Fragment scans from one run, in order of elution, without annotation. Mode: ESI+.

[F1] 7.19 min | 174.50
# Peak m/z	RA
163.055	0.044
162.112	0.037
149.023	0.067
146.060	0.032
139.069	0.125
138.066	1.000
135.053	0.046
123.042	0.096
111.065	0.036
110.070	0.196
83.059	0.074
69.044	0.058

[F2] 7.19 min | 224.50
# Peak m/z	RA
220.179	0.155
219.177	0.091
217.109	0.122
205.159	0.298
195.087	0.176
193.097	0.074
189.072	0.159
188.071	1.000
187.096	0.270
177.129	0.078
170.060	0.246
165.056	0.170
162.056	0.066
159.078	0.237
149.023	0.375
147.065	0.095
146.059	0.677
145.100	0.080
144.080	0.230
143.072	0.103
142.063	0.113
140.998	0.075
132.077	0.081
130.061	0.335
129.066	0.132
123.078	0.085
121.064	0.081
121.029	0.071
119.074	0.096
118.064	0.375
117.064	0.135
115.052	0.089
91.054	0.085
85.028	0.514
77.037	0.066
59.060	0.145

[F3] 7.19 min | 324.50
# Peak m/z	RA
322.141	0.092
321.130	0.136
319.198	0.156
319.135	0.090
318.195	0.907
318.123	0.086
317.112	0.139
316.142	0.098
315.135	0.475
314.130	1.000
313.130	0.112
312.171	0.073
311.166	0.107
305.158	0.212
303.236	0.085
303.098	0.069
301.148	0.128
291.250	0.071
287.122	0.106
285.182	0.089
283.177	0.118
273.129	0.147
265.154	0.102
255.107	0.073
239.146	0.096
232.077	0.069
231.061	0.251
221.136	0.102
201.132	0.075
197.928	0.096
177.115	0.202
157.090	0.185
139.078	0.072
133.086	0.505
89.061	0.268
85.029	0.102

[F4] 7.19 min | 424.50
# Peak m/z	RA
419.267	0.072
417.116	0.043
416.067	0.065
415.184	0.043
415.098	0.084
414.215	0.036
414.059	0.071
413.246	0.081
412.226	0.221
411.224	1.000
410.154	0.037
409.150	0.282
407.102	0.045
406.191	0.036
406.066	0.114
405.176	0.111
404.191	0.164
401.249	0.055
384.082	0.180
338.093	0.055
323.173	0.036
261.133	0.063
241.040	0.042
239.150	0.038
227.048	0.080
221.085	0.037
207.029	0.055
201.044	0.043
195.120	0.038
177.111	0.035
175.095	0.040
167.029	0.037
155.069	0.047
149.027	0.043
133.084	0.095
89.058	0.045

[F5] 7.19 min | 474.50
# Peak m/z	RA
472.268	0.132
469.208	0.585
467.237	0.395
467.164	0.190
464.295	0.413
464.150	0.152
463.292	1.000
463.158	0.259
462.267	0.238
461.171	0.143
457.224	0.133
455.240	0.168
454.142	0.142
453.240	0.291
452.186	0.158
451.180	0.438
450.192	0.161
447.126	0.157
446.273	0.138
446.120	0.167
445.267	0.645
445.119	0.593
429.089	0.322
424.084	0.147
422.039	0.162
407.073	0.141
369.121	0.157
343.017	0.175
342.018	0.341
341.018	0.639
295.103	0.141
195.101	0.180
175.097	0.141
147.066	0.168
133.087	0.165
120.081	0.145

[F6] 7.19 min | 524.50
# Peak m/z	RA
521.299	0.108
521.155	0.244
520.148	0.133
519.144	0.236
518.291	0.122
517.286	0.732
516.281	0.114
515.282	0.418
513.248	0.117
513.204	0.164
511.230	0.220
510.312	0.127
509.207	0.344
507.292	0.127
507.201	0.096
506.299	0.241
505.305	0.194
503.252	0.201
503.110	0.212
502.255	0.361
501.248	1.000
500.246	0.180
463.299	0.169
433.192	0.098
415.040	0.102
341.020	0.104
299.063	0.125
283.054	0.151
282.054	0.151
281.055	0.502
221.086	0.121
133.088	0.156

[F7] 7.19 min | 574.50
# Peak m/z	RA
569.226	0.116
557.053	0.277
556.062	0.386
555.243	0.120
555.056	0.761
553.249	0.105
440.014	0.096
434.003	0.122
418.028	0.153
398.043	0.276
397.049	0.372
396.045	1.000
392.009	0.077
391.014	0.087
390.012	0.299
375.039	0.085
374.039	0.299
369.052	0.075
368.051	0.236
352.057	0.182
330.048	0.103
326.060	0.160
325.065	0.164
324.060	0.718
308.067	0.076
293.043	0.124
278.033	0.146
277.036	0.319
249.028	0.138
244.066	0.095
241.042	0.212
211.030	0.119
167.028	0.364
156.024	0.167
140.019	0.095
139.033	0.111

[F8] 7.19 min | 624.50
# Peak m/z	RA
622.288	0.585
620.993	0.110
618.376	0.076
617.972	0.070
617.373	0.305
616.371	0.784
615.987	0.068
615.269	0.074
614.988	0.214
614.358	0.099
614.272	0.058
613.259	0.355
612.186	0.130
611.186	0.219
610.315	0.174
610.185	0.259
609.303	0.344
608.311	1.000
601.253	0.083
531.319	0.072
513.306	0.062
471.955	0.168
467.188	0.144
457.976	0.082
456.981	0.060
455.981	0.417
453.212	0.191
451.212	0.066
437.234	0.090
429.226	0.285
416.260	0.096
415.255	0.493
356.069	0.089
355.070	0.197
177.112	0.068
133.085	0.129

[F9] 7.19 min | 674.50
# Peak m/z	RA
672.337	0.612
671.336	0.172
671.246	0.063
670.322	0.542
669.933	0.057
669.357	0.117
668.361	0.201
662.273	0.051
660.309	0.119
659.303	0.065
659.267	0.074
658.326	0.125
657.359	0.274
657.252	0.072
656.367	0.642
655.964	0.047
655.338	0.347
654.963	0.066
654.337	1.000
653.953	0.089
653.368	0.089
652.939	0.296
652.352	0.160
652.257	0.065
651.321	0.086
650.332	0.056
638.341	0.047
636.970	0.161
620.991	0.081
616.371	0.150
555.249	0.065
430.084	0.067
429.087	0.087
355.073	0.063
341.022	0.060

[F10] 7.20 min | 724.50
# Peak m/z	RA
722.396	0.365
721.387	0.568
721.336	0.365
720.412	0.402
717.550	0.361
717.406	0.403
717.247	0.464
716.928	0.521
716.310	0.766
715.888	0.364
715.306	0.526
715.268	0.364
714.937	0.361
712.920	0.625
712.578	0.363
710.908	0.904
710.358	0.382
709.415	0.642
708.333	0.359
706.353	0.560
704.269	1.000
703.240	0.379
701.303	0.581
696.410	0.356
695.411	0.355
665.369	0.351
652.946	0.964
643.363	0.362
642.380	0.766
636.971	0.897
577.033	0.578

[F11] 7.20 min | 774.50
# Peak m/z	RA
772.876	0.085
769.439	0.121
769.390	0.148
768.432	0.619
768.310	0.162
767.442	0.874
766.429	0.782
765.403	1.000
765.278	0.107
763.346	0.151
761.304	0.085
760.929	0.120
760.222	0.168
759.383	0.106
759.208	0.138
758.380	0.161
758.228	0.129
757.353	0.084
756.377	0.088
755.951	0.097
755.411	0.124
755.287	0.173
753.403	0.115
752.404	0.115
751.406	0.203
750.444	0.168
727.443	0.117
725.430	0.096
712.907	0.094
680.348	0.135
652.931	0.173
636.987	0.224
592.997	0.134
578.039	0.108
577.035	0.128
455.977	0.124

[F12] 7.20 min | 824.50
# Peak m/z	RA
821.318	0.274
820.449	0.227
820.368	0.227
819.302	0.317
817.507	0.226
817.300	0.250
815.336	0.226
813.514	0.451
813.339	0.271
812.422	0.271
811.418	1.000
810.494	0.405
808.835	0.204
808.346	0.360
807.501	0.294
806.485	0.836
804.339	0.269
803.419	0.224
803.326	0.565
802.347	0.339
801.414	0.203
732.872	0.343
710.908	0.254
694.936	0.189
652.955	0.224
637.982	0.422
636.976	0.321
630.954	0.240
620.997	0.236
614.993	0.375
593.032	0.231
577.511	0.266
537.487	0.220
473.949	0.208
455.989	0.305
440.007	0.284

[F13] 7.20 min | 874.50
# Peak m/z	RA
871.279	0.437
870.431	0.437
869.383	0.273
868.465	0.382
867.442	0.274
866.332	0.436
866.063	0.381
865.388	0.653
864.775	0.490
864.465	0.795
861.499	0.436
860.518	0.489
854.284	0.271
853.795	0.378
853.511	0.245
853.421	0.270
852.761	0.543
851.745	0.381
728.885	0.302
694.950	0.439
668.904	0.287
654.948	0.358
653.950	0.451
652.947	1.000
636.967	0.374
620.978	0.441
593.005	0.883
578.526	0.270
577.043	0.780
551.484	0.349

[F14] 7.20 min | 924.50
# Peak m/z	RA
924.508	0.057
918.740	0.066
916.760	0.057
914.453	0.056
914.242	0.104
911.491	0.056
911.274	0.066
910.763	0.075
910.537	0.066
908.501	0.057
907.473	0.298
907.254	0.156
906.492	0.415
906.295	0.071
905.936	0.066
905.483	1.000
905.375	0.095
904.729	0.071
904.483	0.056
903.528	0.052
902.769	0.065
901.741	0.071
901.554	0.065
900.762	0.123
848.865	0.073
712.915	0.083
696.936	0.099
670.923	0.048
652.938	0.132
638.972	0.071
636.969	0.154
614.999	0.054
593.022	0.153
577.027	0.109
390.014	0.071

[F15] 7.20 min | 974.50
# Peak m/z	RA
972.961	0.267
972.592	0.290
968.764	0.266
967.409	0.354
966.505	0.266
965.839	0.201
965.640	0.221
965.454	0.222
964.485	0.626
963.891	0.712
963.484	1.000
963.294	0.265
962.518	0.398
962.197	0.421
961.852	0.221
961.700	0.245
961.546	0.221
960.761	0.267
955.709	0.266
954.251	0.220
950.812	0.332
885.498	0.339
800.847	0.242
712.903	0.230
696.937	0.301
652.957	0.329
593.003	0.384

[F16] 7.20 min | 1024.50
# Peak m/z	RA
1022.852	0.193
1022.541	0.383
1021.884	0.257
1021.514	0.427
1020.877	0.322
1019.087	0.340
1018.328	0.641
1018.134	0.342
1017.911	0.212
1017.555	0.257
1017.444	0.297
1016.875	0.382
1016.046	0.212
1015.263	0.321
1014.702	0.341
1010.930	0.212
1010.714	0.381
1010.333	0.299
1010.124	0.424
1009.926	1.000
1009.498	0.235
1005.568	0.423
1005.455	0.253
1005.087	0.656
1004.542	0.404
1002.148	0.319
1001.730	0.337
652.959	0.238
615.015	0.200
614.962	0.250
593.009	0.522
577.046	0.193
471.963	0.233
390.014	0.226

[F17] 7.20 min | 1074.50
# Peak m/z	RA
1072.659	0.322
1070.329	0.322
1069.960	0.484
1068.316	0.562
1067.730	0.482
1066.839	0.321
1064.836	0.321
1063.710	0.641
1063.489	0.561
1063.443	0.641
1062.678	0.641
1061.691	0.320
1059.503	0.443
1058.645	0.320
1057.992	0.399
1057.193	0.804
1055.426	0.718
1054.582	1.000
1054.459	0.362
1054.346	0.319
1054.073	0.718
1053.479	0.482
1052.113	0.876
1051.484	0.558
1050.991	0.478
1048.395	0.318
1046.183	0.318
1036.213	0.316
1024.034	0.631
1004.528	0.312
963.973	0.305
652.954	0.599
622.014	0.306
614.997	0.368
593.025	0.302
577.032	0.327

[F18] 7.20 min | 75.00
# Peak m/z	RA
73.062	0.075
72.079	0.052
72.044	0.037
70.064	0.062
69.044	0.182
67.051	0.036
61.038	0.096
60.080	0.031
60.049	0.095
59.049	1.000
58.030	0.053
56.048	0.056
55.054	0.033
53.001	0.096

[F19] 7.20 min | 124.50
# Peak m/z	RA
122.094	0.046
121.029	0.096
120.082	0.045
119.086	0.091
118.087	1.000
117.063	0.068
116.064	0.080
114.092	0.061
114.064	0.066
111.087	0.038
109.083	0.036
106.065	0.038
93.060	0.080
91.055	0.085
86.098	0.053
84.964	0.040
84.081	0.038
84.045	0.044
81.072	0.048
80.028	0.035
79.056	0.047
77.040	0.051
73.064	0.112
72.081	0.092
70.067	0.131
69.071	0.050
69.033	0.042
68.982	0.038
65.039	0.093
61.066	0.034
59.073	0.202
59.050	0.258
58.065	0.361
58.028	0.040
56.049	0.034
55.053	0.055

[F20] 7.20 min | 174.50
# Peak m/z	RA
163.055	0.043
162.113	0.043
149.023	0.066
139.069	0.124
138.065	1.000
136.071	0.046
135.044	0.056
123.042	0.117
110.070	0.189
83.060	0.072
69.044	0.059

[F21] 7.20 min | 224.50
# Peak m/z	RA
222.115	0.132
220.183	0.275
219.179	0.157
217.107	0.140
211.110	0.112
206.163	0.111
205.161	0.742
201.100	0.112
195.088	0.253
189.070	0.154
188.072	1.000
187.098	0.515
181.093	0.148
177.056	0.135
170.059	0.271
165.059	0.171
162.062	0.146
159.068	0.282
158.029	0.125
149.025	0.476
147.074	0.158
146.060	0.575
145.101	0.158
144.082	0.196
143.074	0.132
142.066	0.140
141.003	0.131
130.063	0.260
118.066	0.445
117.068	0.134
115.053	0.126
111.116	0.116
91.055	0.143
85.029	0.656
59.062	0.150
57.071	0.121

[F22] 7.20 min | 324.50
# Peak m/z	RA
321.130	0.103
319.197	0.268
319.113	0.086
318.193	1.000
317.119	0.097
316.138	0.135
315.139	0.312
314.132	0.764
311.138	0.075
306.173	0.083
305.163	0.141
305.106	0.066
305.071	0.086
301.145	0.175
297.152	0.079
283.177	0.144
283.119	0.063
274.115	0.117
273.123	0.092
261.136	0.069
241.109	0.138
239.149	0.086
231.060	0.130
229.109	0.072
221.135	0.068
209.108	0.067
197.929	0.086
177.112	0.184
175.098	0.076
157.087	0.239
149.024	0.064
139.077	0.099
133.087	0.502
111.116	0.073
89.060	0.241
85.028	0.107

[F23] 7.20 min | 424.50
# Peak m/z	RA
420.269	0.039
419.266	0.049
416.079	0.050
415.103	0.047
414.057	0.058
413.228	0.064
412.226	0.283
411.224	1.000
410.152	0.056
410.063	0.038
409.147	0.241
407.068	0.046
406.177	0.055
406.063	0.112
404.195	0.146
402.215	0.050
401.247	0.058
395.223	0.057
385.082	0.041
384.082	0.127
372.082	0.039
370.065	0.049
324.060	0.041
323.170	0.052
305.162	0.040
295.102	0.048
227.050	0.085
221.089	0.039
177.116	0.040
155.070	0.050
133.086	0.092
126.010	0.046
125.002	0.043
111.044	0.051
89.059	0.056
87.043	0.056

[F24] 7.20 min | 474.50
# Peak m/z	RA
472.269	0.133
470.204	0.147
469.201	0.520
468.200	0.118
467.246	0.260
467.175	0.174
466.025	0.110
464.294	0.295
464.158	0.133
463.290	1.000
463.157	0.342
462.279	0.165
462.164	0.107
461.273	0.112
459.252	0.158
457.215	0.191
455.253	0.123
453.241	0.375
451.174	0.473
450.179	0.125
446.124	0.226
445.260	0.448
445.116	0.518
440.043	0.110
430.080	0.148
429.086	0.367
422.036	0.273
369.115	0.123
341.015	0.411
295.101	0.129
281.048	0.118
221.083	0.133
207.031	0.156
195.100	0.169
147.064	0.162
133.086	0.112

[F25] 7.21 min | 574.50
# Peak m/z	RA
569.221	0.078
558.052	0.081
557.056	0.241
556.057	0.338
555.242	0.095
555.056	0.753
440.007	0.077
433.999	0.108
418.032	0.105
398.044	0.257
397.047	0.440
396.044	1.000
390.011	0.227
374.036	0.274
368.050	0.201
352.055	0.146
330.046	0.071
326.057	0.111
325.062	0.173
324.061	0.732
293.042	0.092
278.036	0.105
277.038	0.303
249.029	0.118
245.052	0.084
244.066	0.121
241.042	0.173
212.035	0.073
211.029	0.126
167.028	0.512
156.024	0.198
140.019	0.135
139.034	0.078
126.013	0.078
125.005	0.085
112.022	0.078

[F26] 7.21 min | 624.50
# Peak m/z	RA
622.289	0.635
620.992	0.127
617.375	0.348
617.250	0.092
616.371	0.851
615.993	0.092
615.256	0.190
614.992	0.380
614.351	0.092
614.273	0.104
613.255	0.437
612.336	0.106
612.179	0.153
611.347	0.118
611.183	0.244
610.322	0.139
610.187	0.375
609.316	0.394
608.312	1.000
601.284	0.137
601.232	0.103
531.319	0.107
471.955	0.155
467.192	0.141
457.980	0.091
456.982	0.104
455.981	0.505
454.209	0.098
453.211	0.272
437.235	0.095
429.235	0.231
416.263	0.121
415.254	0.606
356.075	0.095
355.070	0.217
133.085	0.155

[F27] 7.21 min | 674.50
# Peak m/z	RA
672.323	0.690
671.928	0.050
671.337	0.292
671.255	0.050
670.325	0.536
668.913	0.095
659.263	0.185
658.345	0.090
657.356	0.228
657.274	0.107
656.353	0.705
656.198	0.050
655.972	0.057
655.341	0.351
654.950	0.126
654.334	1.000
653.955	0.092
652.940	0.245
652.333	0.142
652.245	0.049
651.237	0.089
638.349	0.076
636.979	0.125
635.307	0.052
630.375	0.051
622.008	0.061
620.999	0.078
619.317	0.046
616.363	0.140
472.957	0.053
455.977	0.054
450.055	0.052
429.087	0.073

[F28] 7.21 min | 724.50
# Peak m/z	RA
721.370	0.378
720.325	0.362
719.254	0.268
718.566	0.250
717.402	0.300
717.321	0.282
715.431	0.251
715.288	0.407
714.339	0.563
713.323	0.281
712.902	0.423
711.432	0.361
711.361	0.266
711.256	0.314
710.909	1.000
710.402	0.298
710.334	0.344
709.434	0.765
709.308	0.344
708.368	0.357
703.331	0.390
701.313	0.468
701.257	0.248
700.391	0.401
654.944	0.328
652.957	0.767
642.383	0.596
639.003	0.312
636.963	0.460
621.002	0.291
577.039	0.409

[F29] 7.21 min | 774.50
# Peak m/z	RA
771.401	0.173
770.371	0.077
769.449	0.150
769.396	0.091
768.892	0.073
768.442	0.282
767.423	0.718
766.418	0.356
766.353	0.096
765.410	1.000
763.352	0.126
762.860	0.081
762.371	0.081
761.229	0.081
760.234	0.076
759.276	0.085
758.419	0.086
758.232	0.149
756.397	0.131
755.417	0.153
755.357	0.072
754.393	0.094
753.424	0.085
753.391	0.108
751.423	0.152
751.392	0.089
750.434	0.130
743.438	0.205
728.446	0.164
727.440	0.279
654.944	0.075
652.961	0.079
593.024	0.107
577.039	0.197
455.987	0.073
440.009	0.072

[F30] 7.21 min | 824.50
# Peak m/z	RA
821.208	0.993
820.585	0.395
820.380	1.000
816.859	0.394
816.431	0.365
814.422	0.472
814.113	0.416
813.399	0.391
812.375	0.416
811.422	0.652
810.383	0.467
809.468	0.727
809.364	0.469
808.394	0.519
805.308	0.414
803.290	0.465
801.391	0.465
800.754	0.464
797.417	0.360
784.869	0.409
766.430	0.405
726.894	0.344
697.952	0.364
696.929	0.387
668.919	0.472
652.928	0.700
636.968	0.931
577.035	0.550
471.948	0.338
455.972	0.373

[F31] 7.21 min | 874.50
# Peak m/z	RA
872.703	0.467
869.413	0.304
867.342	0.352
866.451	0.541
865.555	0.883
865.374	0.325
864.472	0.420
864.430	0.279
862.740	0.417
862.132	0.373
861.438	0.324
860.520	0.372
860.468	0.349
859.721	0.371
858.404	0.417
856.445	0.301
853.456	0.278
853.127	0.278
852.850	0.349
852.813	0.323
852.475	0.370
852.404	1.000
851.365	0.369
850.807	0.811
850.464	0.369
668.940	0.393
652.954	0.834
592.995	0.561
579.516	0.342
578.524	0.476
577.513	0.805
552.508	0.336
551.491	0.281

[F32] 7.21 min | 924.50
# Peak m/z	RA
922.823	0.058
922.488	0.053
920.456	0.101
919.754	0.077
919.521	0.062
918.953	0.067
918.856	0.067
918.358	0.057
917.491	0.058
914.461	0.057
914.404	0.076
912.366	0.076
911.400	0.067
910.479	0.129
909.450	0.058
908.470	0.163
907.491	0.196
906.480	0.648
905.479	1.000
904.774	0.085
903.922	0.066
902.734	0.072
770.902	0.053
710.924	0.102
654.941	0.048
652.937	0.110
636.965	0.196
614.981	0.086
593.006	0.151
471.938	0.075
455.978	0.064
440.013	0.057
390.010	0.062

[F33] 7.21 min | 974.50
# Peak m/z	RA
972.610	0.301
971.586	0.433
971.448	0.464
970.440	0.433
968.100	1.000
966.832	0.661
964.540	0.332
963.510	0.595
963.182	0.330
962.867	0.531
962.602	0.729
961.534	0.828
959.404	0.430
958.761	0.461
958.430	0.530
958.219	0.329
956.458	0.329
954.471	0.788
953.233	0.496
952.495	0.298
952.156	0.394
832.578	0.552
694.948	0.280
669.907	0.275
653.968	0.329
652.968	0.354
636.974	0.406
577.045	0.361
555.050	0.502
455.994	0.457
374.037	0.435
112.895	0.284

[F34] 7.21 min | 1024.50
# Peak m/z	RA
1024.502	0.319
1022.695	0.289
1020.522	0.612
1019.678	0.520
1018.769	0.404
1018.548	0.581
1018.336	0.495
1014.519	0.288
1014.334	0.349
1014.033	0.346
1011.489	0.348
1010.364	0.692
1010.121	0.522
1009.527	0.403
1007.554	0.287
1006.134	0.344
1005.586	0.549
1003.839	0.459
1003.509	0.836
1002.595	0.401
1002.516	0.287
1002.128	0.286
1001.943	0.401
1001.701	0.260
1000.663	0.286
988.895	0.398
902.808	0.490
710.883	0.338
652.943	1.000
636.990	0.320
599.002	0.446
471.975	0.275
455.989	0.271

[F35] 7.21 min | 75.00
# Peak m/z	RA
72.081	0.034
70.067	0.048
69.045	0.131
62.018	0.044
61.038	0.186
60.082	0.031
60.045	0.104
59.051	1.000
58.069	0.031
57.034	0.037
56.050	0.042
53.040	0.047
53.003	0.112
51.022	0.046

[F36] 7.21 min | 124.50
# Peak m/z	RA
122.088	0.064
121.092	0.101
121.032	0.108
120.083	0.050
119.086	0.130
118.086	1.000
117.060	0.067
116.062	0.059
114.094	0.132
114.071	0.046
109.012	0.096
108.082	0.054
107.090	0.057
106.066	0.079
100.084	0.043
95.088	0.057
93.061	0.136
91.056	0.111
84.046	0.070
83.051	0.058
81.072	0.066
79.055	0.098
78.038	0.057
77.040	0.070
73.064	0.081
72.080	0.073
70.066	0.205
69.069	0.074
67.049	0.053
65.039	0.191
59.073	0.251
59.049	0.427
58.066	0.706
58.034	0.046
55.056	0.100
50.018	0.043

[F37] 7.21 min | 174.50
# Peak m/z	RA
163.057	0.059
162.113	0.044
151.096	0.038
149.023	0.076
139.067	0.117
138.065	1.000
123.042	0.086
110.070	0.166
83.059	0.065
69.043	0.072

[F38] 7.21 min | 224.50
# Peak m/z	RA
220.186	0.272
219.177	0.150
217.112	0.206
214.095	0.132
211.059	0.126
205.162	0.515
201.103	0.202
195.089	0.134
189.075	0.204
188.072	1.000
187.098	0.335
177.058	0.153
170.060	0.222
165.057	0.123
159.066	0.256
149.025	0.502
147.073	0.153
146.060	0.616
145.101	0.233
144.084	0.300
143.072	0.115
142.066	0.157
133.103	0.116
132.081	0.129
130.065	0.306
129.067	0.218
119.082	0.138
118.066	0.401
117.070	0.140
115.055	0.288
93.071	0.148
91.055	0.229
85.029	0.927
77.038	0.131
69.070	0.140
59.061	0.122

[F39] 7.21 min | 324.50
# Peak m/z	RA
321.130	0.075
319.193	0.121
318.193	0.589
317.127	0.082
316.132	0.066
315.136	0.352
314.131	1.000
308.213	0.059
306.158	0.047
305.150	0.065
302.144	0.046
301.141	0.125
299.103	0.061
297.184	0.049
294.129	0.049
285.126	0.096
273.121	0.198
261.069	0.049
242.121	0.057
231.058	0.272
228.102	0.076
215.089	0.078
197.931	0.125
191.088	0.055
177.114	0.155
162.088	0.081
157.087	0.159
155.093	0.088
151.087	0.070
147.073	0.055
139.076	0.099
133.088	0.298
126.014	0.049
98.983	0.065
89.061	0.254
85.028	0.156

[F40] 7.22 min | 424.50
# Peak m/z	RA
419.267	0.068
417.149	0.045
416.065	0.053
415.102	0.063
414.061	0.048
413.233	0.089
412.230	0.254
411.225	1.000
410.063	0.048
409.153	0.319
407.070	0.050
406.064	0.220
405.157	0.085
404.192	0.141
401.248	0.062
395.234	0.057
386.082	0.045
385.082	0.054
384.082	0.260
350.092	0.042
338.094	0.049
296.111	0.040
295.105	0.048
227.050	0.122
207.034	0.054
201.045	0.064
199.052	0.051
167.029	0.057
156.024	0.044
149.031	0.046
133.087	0.089
131.072	0.046
126.011	0.079
125.006	0.043
89.060	0.072
87.046	0.041

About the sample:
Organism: Homo sapiens
Acquired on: TripleTOF 5600+
Sample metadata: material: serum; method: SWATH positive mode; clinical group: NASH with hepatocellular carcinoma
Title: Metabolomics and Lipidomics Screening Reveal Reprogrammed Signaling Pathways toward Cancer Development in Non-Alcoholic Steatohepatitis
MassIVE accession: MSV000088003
